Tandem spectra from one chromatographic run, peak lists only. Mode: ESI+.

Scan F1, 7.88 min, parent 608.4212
{"masses": [162.966, 282.262, 307.138, 309.311, 310.288, 523.312, 579.927, 605.323, 605.382, 608.421], "heights": [2, 1, 1, 1, 2, 1, 1, 1, 1, 100]}

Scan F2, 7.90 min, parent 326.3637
{"masses": [104.950, 160.985, 184.173, 184.858, 186.192, 187.196, 193.055, 255.101, 283.248, 326.364], "heights": [2, 6, 2, 6, 21, 6, 1, 1, 1, 100]}

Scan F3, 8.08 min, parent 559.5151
{"masses": [120.946, 134.963, 137.020, 160.984, 176.983, 184.858, 223.065, 237.012, 266.871, 407.220, 497.264, 557.456, 557.505, 559.515], "heights": [4, 6, 3, 3, 3, 2, 2, 2, 2, 2, 2, 3, 5, 100]}

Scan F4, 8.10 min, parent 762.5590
{"masses": [98.051, 99.055, 100.067, 101.071, 102.078, 104.948, 156.913, 160.983, 184.044, 186.971, 237.012, 497.279, 515.260, 519.260, 639.504, 685.437, 686.439], "heights": [29, 2, 100, 3, 2, 2, 1, 2, 3, 2, 3, 2, 1, 2, 1, 18, 4]}

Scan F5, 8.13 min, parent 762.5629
{"masses": [96.000, 97.032, 98.052, 99.054, 100.067, 101.070, 102.083, 134.968, 160.988, 467.250, 519.255, 520.257, 639.507, 645.305, 685.442, 686.442, 760.644], "heights": [2, 3, 26, 2, 100, 9, 3, 2, 3, 1, 4, 1, 2, 1, 16, 4, 2]}

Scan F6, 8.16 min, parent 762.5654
{"masses": [95.998, 97.028, 98.051, 99.055, 100.068, 101.072, 102.083, 104.952, 160.985, 519.253, 685.444, 686.453, 759.593], "heights": [1, 2, 22, 2, 100, 8, 3, 1, 1, 1, 13, 3, 1]}

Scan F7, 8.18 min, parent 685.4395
{"masses": [685.440], "heights": [100]}

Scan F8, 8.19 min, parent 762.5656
{"masses": [96.000, 98.052, 99.054, 100.068, 101.071, 102.085, 685.440, 686.443], "heights": [1, 32, 2, 100, 5, 2, 17, 4]}

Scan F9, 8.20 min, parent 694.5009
{"masses": [120.947, 134.965, 162.967, 186.964, 383.129, 439.194, 440.200, 495.262, 496.267, 497.271, 551.328, 552.331, 553.334, 607.392, 608.396, 609.399, 610.409, 613.476, 663.459, 664.461, 665.463, 666.472], "heights": [2, 1, 1, 2, 3, 14, 2, 70, 21, 5, 100, 37, 5, 94, 36, 10, 2, 2, 59, 31, 9, 2]}

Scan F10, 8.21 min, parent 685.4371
{"masses": [685.437], "heights": [100]}

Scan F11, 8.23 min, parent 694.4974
{"masses": [363.163, 383.128, 439.195, 440.195, 495.260, 496.263, 497.266, 551.326, 552.329, 553.332, 554.339, 607.390, 608.393, 609.397, 663.454, 664.457, 665.460], "heights": [1, 1, 12, 5, 69, 19, 4, 100, 31, 6, 1, 91, 35, 9, 66, 35, 8]}

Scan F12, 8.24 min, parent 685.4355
{"masses": [685.435], "heights": [100]}

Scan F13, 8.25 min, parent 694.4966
{"masses": [80.898, 120.947, 363.160, 383.132, 439.196, 440.198, 495.260, 496.263, 497.264, 551.324, 552.329, 553.333, 554.339, 607.390, 608.393, 609.398, 610.393, 663.453, 664.457, 665.459, 666.464], "heights": [1, 1, 2, 2, 13, 2, 80, 24, 4, 100, 44, 8, 1, 99, 43, 11, 2, 72, 33, 8, 1]}

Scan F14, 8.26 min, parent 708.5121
{"masses": [94.020, 120.947, 363.167, 381.179, 383.128, 439.192, 440.197, 495.260, 496.261, 497.267, 551.324, 552.329, 553.326, 569.340, 607.388, 608.392, 609.396, 610.396, 663.454, 664.457, 665.458, 708.516], "heights": [1, 2, 2, 1, 1, 12, 2, 76, 18, 3, 88, 35, 7, 1, 100, 42, 7, 1, 73, 40, 7, 4]}

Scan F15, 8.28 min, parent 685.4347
{"masses": [685.434], "heights": [100]}

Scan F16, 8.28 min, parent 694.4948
{"masses": [363.160, 439.191, 440.197, 495.258, 496.261, 497.263, 551.323, 552.328, 553.329, 607.388, 608.391, 609.394, 610.394, 663.451, 663.529, 664.454, 665.458, 666.470], "heights": [1, 12, 3, 75, 25, 4, 100, 31, 6, 96, 38, 9, 1, 69, 1, 35, 8, 1]}

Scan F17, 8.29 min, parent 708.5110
{"masses": [100.067, 363.158, 383.120, 439.193, 440.202, 441.204, 495.258, 496.262, 497.263, 551.323, 552.325, 553.330, 554.323, 607.389, 608.390, 609.051, 609.388, 663.450, 664.454, 665.462, 705.386, 708.511], "heights": [1, 1, 2, 9, 3, 1, 72, 25, 4, 90, 34, 6, 1, 100, 40, 1, 7, 64, 35, 10, 1, 4]}

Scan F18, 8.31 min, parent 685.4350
{"masses": [685.435], "heights": [100]}

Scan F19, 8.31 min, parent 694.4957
{"masses": [363.159, 383.129, 439.193, 440.201, 495.259, 496.262, 497.266, 551.324, 552.327, 553.334, 607.388, 608.391, 609.398, 610.403, 663.452, 664.457, 665.461, 666.460], "heights": [2, 2, 11, 4, 75, 22, 4, 100, 31, 5, 87, 43, 10, 1, 63, 30, 7, 1]}

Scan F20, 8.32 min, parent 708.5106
{"masses": [98.053, 100.067, 383.129, 439.194, 440.199, 495.261, 496.263, 497.263, 551.323, 552.329, 553.330, 607.389, 608.393, 609.390, 610.398, 639.486, 663.453, 663.555, 664.456, 665.459, 666.464, 705.503], "heights": [1, 2, 3, 16, 3, 68, 24, 3, 100, 33, 7, 99, 45, 11, 1, 1, 76, 1, 36, 7, 1, 1]}

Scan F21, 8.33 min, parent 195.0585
{"masses": [83.010, 98.049, 110.028, 123.002, 136.044, 138.029, 139.031, 195.059], "heights": [7, 5, 36, 17, 4, 100, 14, 52]}

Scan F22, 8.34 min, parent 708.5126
{"masses": [363.157, 439.196, 440.198, 495.260, 496.262, 497.264, 551.323, 552.330, 553.333, 607.388, 608.393, 609.397, 610.396, 663.455, 664.458, 665.460, 666.463, 708.503], "heights": [1, 9, 2, 71, 22, 4, 89, 30, 4, 100, 37, 8, 1, 68, 37, 7, 2, 3]}

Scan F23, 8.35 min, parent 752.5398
{"masses": [86.048, 87.050, 88.028, 88.065, 89.068, 90.044, 91.048, 95.999, 104.950, 134.966, 495.257, 551.323, 552.334, 607.390, 608.400, 663.455, 664.455, 685.436, 686.438, 687.446, 749.541, 750.347], "heights": [40, 4, 2, 31, 1, 100, 5, 10, 1, 2, 4, 3, 2, 5, 2, 5, 3, 27, 18, 4, 2, 1]}

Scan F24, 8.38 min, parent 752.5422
{"masses": [72.030, 86.049, 87.052, 88.065, 89.070, 90.044, 91.047, 94.019, 95.998, 439.196, 495.260, 551.325, 607.389, 608.403, 663.454, 664.460, 685.442, 686.444, 687.437, 749.442], "heights": [5, 41, 9, 25, 3, 100, 5, 6, 8, 2, 4, 4, 4, 1, 6, 3, 28, 13, 3, 1]}

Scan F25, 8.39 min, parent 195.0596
{"masses": [83.010, 109.000, 110.029, 123.002, 136.058, 138.029, 139.032, 195.059], "heights": [3, 4, 19, 10, 3, 100, 7, 12]}

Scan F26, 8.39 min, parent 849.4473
{"masses": [104.948, 182.072, 184.101, 184.140, 186.119, 186.967, 188.077, 685.438, 686.442, 687.447, 688.446], "heights": [4, 1, 1, 3, 4, 3, 1, 100, 43, 11, 2]}

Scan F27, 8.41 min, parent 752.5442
{"masses": [72.029, 86.049, 87.053, 88.065, 89.068, 90.045, 91.048, 94.019, 96.000, 495.267, 551.324, 552.327, 607.396, 608.383, 663.452, 664.453, 685.439, 686.442, 687.430], "heights": [5, 36, 5, 22, 3, 100, 4, 7, 10, 4, 5, 1, 6, 3, 6, 2, 20, 14, 1]}

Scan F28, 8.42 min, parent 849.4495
{"masses": [104.948, 184.139, 186.119, 186.966, 685.440, 686.443, 687.445, 688.446], "heights": [4, 3, 3, 4, 100, 39, 11, 1]}

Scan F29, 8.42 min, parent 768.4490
{"masses": [100.068, 101.071, 102.083, 104.949, 110.018, 685.439, 686.443, 687.447, 688.448, 703.450], "heights": [7, 1, 3, 2, 14, 100, 44, 11, 2, 1]}

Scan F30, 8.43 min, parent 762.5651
{"masses": [95.999, 98.052, 99.055, 100.068, 101.071, 102.083, 685.440, 686.444], "heights": [3, 31, 2, 100, 7, 2, 18, 4]}

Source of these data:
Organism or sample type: Paenibacillus peoriae
Mass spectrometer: impact HD
This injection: extract: 50% methanol in water; time: day 2; material: ground coffee culture extract
Dataset: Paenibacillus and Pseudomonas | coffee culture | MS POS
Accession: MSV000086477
